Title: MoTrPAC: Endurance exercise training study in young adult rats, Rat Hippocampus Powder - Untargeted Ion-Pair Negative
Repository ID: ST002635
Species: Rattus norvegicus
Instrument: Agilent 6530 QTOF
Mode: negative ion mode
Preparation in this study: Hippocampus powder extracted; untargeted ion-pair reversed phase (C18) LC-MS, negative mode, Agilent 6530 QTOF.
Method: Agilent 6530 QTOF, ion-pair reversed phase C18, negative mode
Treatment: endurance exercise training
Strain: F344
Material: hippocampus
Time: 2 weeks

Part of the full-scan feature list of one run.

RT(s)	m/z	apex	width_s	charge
9	574.953	1.2e3	12	-
12	550.882	1.1e3	11	-
13	638.970	1.1e3	6	-
14	540.970	1.3e3	49	-
14	612.911	9.9e2	12	-
17	732.918	9.4e2	11	-
18	558.956	9.8e2	10	-
19	532.916	1.6e3	18	-
20	59.015	4.0e3	6	-
20	310.202	2.0e3	6	-
22	1037.931	4.0e3	4	1
22	1155.977	3.5e3	5	-
22	805.984	2.5e3	3	-
22	119.036	2.4e3	4	-
22	1157.975	2.3e3	3	-
22	1079.938	1.5e3	7	-
22	1122.954	1.2e3	6	-
23	692.907	9.7e2	9	-
25	616.930	1.5e3	12	-
25	638.965	1.3e3	8	-
25	550.952	1.1e3	12	-
26	716.926	1.1e3	9	-
26	678.954	1.0e3	15	-
27	732.905	1.1e3	13	-
27	698.937	1.1e3	7	-
27	530.913	1.0e3	10	-
30	612.917	1.1e3	6	-
31	572.944	1.4e3	25	-
32	694.912	1.1e3	15	-
33	656.938	1.1e3	9	-
35	614.926	1.3e3	20	-
36	1040.037	1.6e3	14	-
36	550.890	1.2e3	21	-
36	546.986	9.3e2	16	-
38	340.994	1.0e3	19	-
39	640.954	1.2e3	49	-
39	716.925	9.6e2	10	-
41	574.956	1.5e3	16	-
41	610.907	1.2e3	25	-
43	734.896	9.4e2	18	-
44	614.918	1.0e3	14	-
45	534.915	1.7e3	25	-
46	550.887	9.6e2	22	-
48	658.942	1.1e3	15	-
49	618.918	1.1e3	39	-
49	716.934	1.0e3	6	-
50	690.906	9.4e2	5	-
51	632.953	9.6e2	9	-
52	638.970	1.3e3	29	-
55	546.987	1.1e3	9	-
60	644.988	3.6e3	6	-
60	594.934	2.3e3	5	-
60	984.946	2.2e3	5	-
60	874.890	1.8e3	7	-
62	914.917	2.1e3	10	-
63	1051.933	1.8e3	7	-
64	397.004	4.1e3	5	-
64	968.933	3.8e3	5	-
64	1052.933	3.8e3	5	-
64	496.986	3.8e3	5	-
64	676.977	3.7e3	4	-
64	1134.939	3.5e3	7	-
64	788.936	3.3e3	5	-
64	469.059	2.6e3	5	-
65	950.914	3.0e3	6	-
65	690.953	2.9e3	4	-
65	486.035	2.1e3	5	-
66	1107.005	4.4e3	5	1
66	983.935	3.9e3	4	1
66	1097.950	3.7e3	7	-
66	1097.890	3.5e3	9	-
66	982.934	3.4e3	4	-
66	536.957	3.1e3	5	-
66	1041.415	2.9e3	4	-
66	942.923	2.6e3	4	-
66	918.963	2.5e3	5	-
66	1197.432	2.5e3	7	-
66	451.953	2.4e3	5	-
66	1181.395	2.4e3	7	-
66	519.983	2.4e3	4	-
66	1139.394	2.3e3	7	-
66	1147.383	2.3e3	7	-
66	685.000	2.2e3	5	-
66	941.927	2.0e3	9	-
66	996.924	1.9e3	4	-
67	1009.023	4.3e3	5	-
67	1146.881	4.2e3	6	-
67	999.907	3.9e3	6	1
67	1015.948	3.8e3	4	-
67	1131.412	3.5e3	5	2
67	1048.960	3.5e3	5	-
67	1171.415	3.5e3	4	1
67	1163.423	3.5e3	5	2
67	1122.424	3.4e3	4	-
67	966.950	3.3e3	4	-
67	1073.433	3.3e3	4	-
67	1156.439	3.2e3	5	-
67	1025.442	3.2e3	5	-
67	1107.446	3.1e3	5	-
67	1114.434	3.0e3	5	1
67	864.990	2.9e3	5	-
67	1124.853	2.8e3	5	-
67	934.938	2.8e3	5	-
67	1130.409	2.8e3	4	-
67	929.018	2.7e3	5	-
67	748.897	2.7e3	5	-
67	1081.420	2.7e3	4	-
67	1033.429	2.4e3	5	2
67	1165.927	2.4e3	5	-
67	701.053	2.4e3	5	-
67	1024.437	2.3e3	5	-
67	984.436	2.3e3	5	2
67	1099.951	2.3e3	4	-
67	979.024	2.2e3	5	-
67	881.041	2.2e3	5	-
67	1108.940	2.2e3	10	-
67	487.034	2.2e3	5	-
67	551.064	1.9e3	5	-
73	316.117	3.2e3	4	-
73	127.052	2.6e3	4	-
74	271.004	2.9e3	6	-
74	794.109	2.4e3	5	-
75	459.141	2.9e3	5	-
75	591.092	2.4e3	4	-
75	778.135	1.8e3	5	-
75	1016.251	1.5e3	4	-
75	537.006	1.5e3	6	-
76	394.105	2.1e3	5	-
76	993.307	1.5e3	4	-
76	464.077	1.3e3	4	-
77	466.123	3.4e3	7	-
77	664.304	1.1e3	6	-
77	1040.044	9.8e2	13	-
78	601.202	3.6e3	4	-
78	831.255	1.1e3	5	-
79	1073.395	3.6e3	4	-
79	276.131	2.3e3	4	-
79	407.202	2.3e3	4	-
79	669.338	2.0e3	5	-
79	519.220	1.7e3	4	-
79	364.093	1.7e3	8	-
79	487.179	1.2e3	6	-
79	669.204	1.2e3	4	-
79	385.145	9.8e2	7	-
80	628.178	1.9e3	6	-
80	670.266	1.3e3	5	-
80	800.408	1.3e3	4	-
80	538.271	1.3e3	4	-
81	726.387	4.3e3	4	-
81	634.232	4.0e3	5	-
81	333.178	3.4e3	4	-
81	1079.451	3.3e3	4	-
81	692.291	2.4e3	4	-
81	430.151	2.2e3	4	-
81	686.238	1.9e3	4	-
81	277.059	1.9e3	5	-
81	801.337	1.4e3	4	-
82	283.114	3.7e3	4	-
82	665.216	1.6e3	4	-
82	539.198	1.3e3	6	-
83	173.093	2.2e3	4	-
83	307.073	2.2e3	4	-
83	196.029	1.3e3	6	-
84	595.166	4.4e3	4	-
84	726.235	3.5e3	3	-
84	617.147	2.8e3	4	-
84	608.210	1.2e3	4	-
85	506.144	4.4e3	5	-
85	830.229	4.0e3	5	-
85	877.204	3.9e3	4	1
85	1018.224	3.5e3	4	-
85	689.208	3.3e3	4	-
85	242.080	3.2e3	5	-
85	422.050	2.8e3	7	-
85	1102.315	2.7e3	3	-
85	899.185	2.7e3	5	-
85	1082.251	2.3e3	4	-
85	835.157	2.1e3	4	-
85	694.138	1.8e3	4	-
85	915.155	1.6e3	6	-
85	1154.313	1.6e3	7	-
85	857.136	1.4e3	9	-
85	1197.192	1.3e3	6	-
85	976.181	1.2e3	4	-
85	633.120	1.2e3	6	-
85	553.120	1.2e3	4	-
85	685.116	1.2e3	10	-
85	566.164	1.1e3	4	-
85	1120.201	1.0e3	10	-
85	1078.158	1.0e3	12	-
85	933.119	9.6e2	8	-
85	588.144	9.5e2	9	-
86	1169.192	4.3e3	14	-
86	971.248	4.2e3	7	1
86	78.960	4.1e3	16	-
86	1112.266	3.9e3	10	1
86	643.070	3.0e3	14	1
86	810.163	2.9e3	11	1
86	563.069	2.5e3	5	-
86	1040.205	2.1e3	5	-
86	669.145	2.0e3	10	-
86	1181.222	1.8e3	5	-
86	1056.174	1.6e3	6	-
86	993.229	1.5e3	10	1
86	774.137	1.4e3	5	-
86	173.010	1.4e3	8	-
86	890.248	1.3e3	7	-
86	1128.142	1.3e3	13	1
86	998.161	1.2e3	5	-
86	1062.186	1.2e3	4	-
86	1109.173	1.1e3	13	1
86	1139.176	1.0e3	5	-
87	967.154	2.4e3	13	1
87	802.058	1.4e3	13	-
87	1150.214	1.1e3	11	-
87	985.126	9.7e2	11	-
88	1191.173	4.3e3	15	-
88	1092.201	3.7e3	12	1
88	784.089	3.3e3	14	1
88	1066.123	3.2e3	15	-
88	460.005	2.8e3	19	-
88	931.117	2.6e3	14	1
88	1072.135	2.5e3	15	1
88	1009.201	1.4e3	8	-
88	116.072	1.3e3	9	-
88	1126.140	1.1e3	12	-
88	1027.169	1.0e3	5	-
88	649.084	9.5e2	11	-
89	925.106	3.1e3	16	-
89	1088.108	2.7e3	15	1
89	174.041	2.4e3	6	-
89	947.090	2.3e3	15	1
89	486.079	2.1e3	11	-
89	806.070	2.0e3	16	1
89	826.134	2.0e3	10	-
89	989.136	2.0e3	10	-
89	790.100	1.9e3	16	-
89	1114.182	1.8e3	11	-
89	973.163	1.6e3	10	-
89	649.079	1.0e3	17	-
89	963.060	1.0e3	14	-
89	828.050	1.0e3	16	-
89	1144.028	1.0e3	15	-
89	562.069	9.5e2	11	-
89	965.999	9.4e2	15	-
90	1108.172	2.4e3	12	-
90	982.994	2.0e3	19	1
90	1152.136	1.5e3	7	-
90	59.015	1.5e3	12	-
90	969.069	1.1e3	14	-
90	1190.177	1.0e3	9	-
90	665.051	9.9e2	17	-
90	953.102	9.7e2	17	-
90	1172.201	9.3e2	7	-
91	951.183	3.9e3	12	1
91	1130.153	1.6e3	12	-
91	1126.060	1.0e3	13	-
91	1170.105	1.0e3	7	-
92	314.028	2.1e3	16	-
92	318.987	1.6e3	17	-
92	965.057	1.4e3	15	-
92	1110.087	1.3e3	16	-
92	1148.123	1.2e3	13	-
92	832.144	1.0e3	15	-
93	943.073	1.5e3	12	-
93	910.140	1.3e3	14	1
93	926.108	1.2e3	15	-
95	303.013	3.8e3	19	-
95	1170.185	1.5e3	15	1
95	1106.077	1.3e3	13	-
95	282.037	1.2e3	6	-
96	726.070	3.6e3	16	1
96	1149.126	3.5e3	15	1
96	585.051	3.3e3	17	-
96	742.040	2.7e3	10	1
96	883.058	2.7e3	15	-
96	1127.144	2.6e3	8	-
96	1187.078	2.4e3	14	-
96	1024.076	2.3e3	14	1
96	764.022	2.1e3	16	1
96	1192.171	1.5e3	14	1
96	1084.091	1.4e3	14	-
96	1051.157	1.3e3	15	-
96	618.990	1.2e3	16	-
96	923.009	1.1e3	14	-
97	986.125	3.7e3	16	1
97	1008.108	3.4e3	15	1
97	601.021	3.4e3	15	1
97	1046.058	2.8e3	13	-
97	1171.108	2.4e3	13	-
97	239.938	2.3e3	16	-
97	607.033	2.1e3	17	-
97	901.027	1.5e3	10	-
97	1101.978	1.1e3	9	-
97	770.118	1.0e3	14	-
97	911.053	1.0e3	16	-
97	1003.012	1.0e3	11	-
98	905.040	2.9e3	16	1
98	1165.095	2.4e3	9	1
98	623.003	2.4e3	8	-
98	748.052	2.2e3	16	1
98	1030.090	2.2e3	15	-
98	1068.042	1.8e3	9	1
98	1094.120	1.4e3	15	-
98	1052.071	1.3e3	15	-
98	1064.028	1.2e3	13	-
98	1128.060	1.1e3	15	-
98	1104.076	1.0e3	15	-
98	1150.041	1.0e3	11	-
99	889.071	2.3e3	10	1
99	383.098	1.9e3	7	-
99	927.023	1.9e3	10	-
99	786.003	1.7e3	7	-
99	481.988	1.4e3	15	-
99	1090.021	1.2e3	10	-
99	1062.027	1.2e3	17	-
99	770.036	1.2e3	13	-
99	921.011	1.1e3	7	-
99	1084.014	1.1e3	14	-
99	942.990	1.0e3	9	-
100	466.015	2.0e3	8	-
100	629.016	1.2e3	6	-
100	477.972	1.2e3	18	-
100	807.987	1.1e3	7	-
100	819.945	1.0e3	5	-
100	964.973	9.5e2	10	-
101	949.004	1.2e3	8	-
102	243.062	2.6e3	8	-
103	1051.948	1.1e3	39	-
104	173.011	9.9e2	5	-
105	111.020	2.8e3	7	-
105	483.989	1.1e3	16	-
107	148.044	2.5e3	9	-
107	955.973	1.8e3	24	-
107	563.994	1.0e3	11	-
107	194.906	9.3e2	22	-
108	319.077	2.7e3	7	-
108	388.036	2.1e3	8	-
108	477.065	1.9e3	7	-
108	559.068	1.7e3	6	-
108	233.022	1.5e3	7	-
108	488.011	1.3e3	9	-
108	395.062	1.2e3	8	-
108	406.008	1.0e3	8	-
108	573.021	9.7e2	8	-
109	230.047	3.4e3	9	-
109	375.135	2.2e3	7	-
109	470.040	1.9e3	10	-
109	61.989	1.6e3	14	-
109	497.034	1.2e3	7	-
109	512.023	1.1e3	13	-
109	306.032	1.1e3	6	-
109	581.966	1.1e3	12	-
109	222.082	1.1e3	12	-
109	464.021	1.1e3	10	-
109	577.042	1.0e3	8	-
109	653.027	9.7e2	8	-
110	552.041	1.3e3	9	-
110	146.966	1.1e3	11	-
110	663.973	9.8e2	5	-
110	583.973	9.5e2	14	-
111	570.015	1.5e3	9	-
111	538.997	1.2e3	9	-
112	565.995	1.2e3	19	-
112	422.997	1.1e3	13	-
112	505.001	1.0e3	9	-
113	299.006	1.2e3	26	-
113	143.992	9.7e2	16	-
113	620.943	9.4e2	5	-
114	141.017	3.0e3	11	-
114	516.953	1.1e3	17	-
115	463.014	2.2e3	21	-
115	598.957	1.4e3	11	-
115	580.984	1.2e3	5	-
115	627.011	1.1e3	19	-
116	638.975	1.8e3	20	-
116	374.992	1.4e3	13	-
116	456.996	1.0e3	13	-
118	561.004	1.4e3	13	-
118	554.987	1.3e3	6	-
119	234.957	2.0e3	11	-
119	490.965	1.6e3	8	-
120	220.009	1.6e3	9	-
120	473.022	1.2e3	6	-
120	574.975	1.1e3	8	-
120	416.977	1.0e3	11	-
121	562.988	1.3e3	22	-
121	654.960	1.2e3	12	-
121	640.972	1.0e3	13	-
122	397.007	3.5e3	11	-
122	321.020	1.5e3	7	-
122	545.015	1.3e3	12	-
122	590.939	1.1e3	15	-
122	596.967	1.1e3	8	-
123	381.009	1.7e3	17	-
123	496.977	1.7e3	8	-
123	498.981	1.6e3	9	-
123	293.052	1.6e3	7	-
123	451.040	1.6e3	8	-
123	492.960	1.6e3	8	-
